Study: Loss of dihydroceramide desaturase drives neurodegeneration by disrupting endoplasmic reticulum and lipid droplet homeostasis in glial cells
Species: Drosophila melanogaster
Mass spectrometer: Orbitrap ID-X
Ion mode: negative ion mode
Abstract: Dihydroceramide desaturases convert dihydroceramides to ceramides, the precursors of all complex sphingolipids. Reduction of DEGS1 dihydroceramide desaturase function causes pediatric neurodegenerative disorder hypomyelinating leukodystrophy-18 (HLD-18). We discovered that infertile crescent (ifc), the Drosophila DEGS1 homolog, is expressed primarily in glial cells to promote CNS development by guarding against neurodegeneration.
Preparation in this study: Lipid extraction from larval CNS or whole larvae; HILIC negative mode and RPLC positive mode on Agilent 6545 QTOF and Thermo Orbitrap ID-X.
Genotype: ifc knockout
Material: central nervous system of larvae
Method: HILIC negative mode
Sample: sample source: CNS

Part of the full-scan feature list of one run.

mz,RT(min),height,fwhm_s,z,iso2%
80.975,2.85,2.4e3,30,-,-
434.894,2.85,2.4e3,26,-,-
277.931,2.85,2.3e3,30,-,-
333.916,2.85,2.2e3,17,-,-
223.029,2.85,2.1e3,17,-,-
149.035,2.85,2.0e3,100,-,-
105.019,2.85,2.0e3,43,-,-
202.062,2.85,1.8e3,17,-,-
92.927,2.88,6.6e3,43,-,-
132.020,2.88,5.7e3,15,-,-
143.108,2.88,4.2e3,13,-,-
172.028,2.88,3.2e3,19,-,-
115.076,2.88,3.1e3,36,-,-
154.087,2.88,2.5e3,19,-,-
127.015,2.88,2.4e3,88,-,-
146.036,2.88,2.1e3,28,-,-
110.025,2.91,5.8e3,45,-,-
136.863,2.91,4.6e3,22,-,-
199.170,2.91,4.5e3,90,-,-
154.018,2.91,2.9e3,22,-,-
93.035,2.91,2.6e3,21,-,-
85.004,2.94,5.6e3,66,-,-
219.078,2.94,5.2e3,15,-,-
157.077,2.94,4.7e3,11,-,-
87.973,2.94,4.1e3,9,-,-
89.970,2.94,3.7e3,11,-,-
205.075,2.94,3.3e3,17,-,-
132.868,2.97,1.7e4,34,-,-
132.020,2.97,5.6e3,13,-,-
143.035,2.97,5.3e3,25,-,-
140.976,2.97,3.7e3,9,-,-
119.035,2.97,3.4e3,45,-,-
280.205,2.97,2.4e3,17,-,-
159.066,2.97,1.9e3,8,-,-
164.012,3.00,1.9e3,19,-,-
142.973,3.04,4.8e3,15,-,-
123.949,3.04,2.9e3,17,-,-
129.092,3.04,2.1e3,11,-,-
134.036,3.04,2.0e3,15,-,-
155.036,3.04,1.7e3,43,-,-
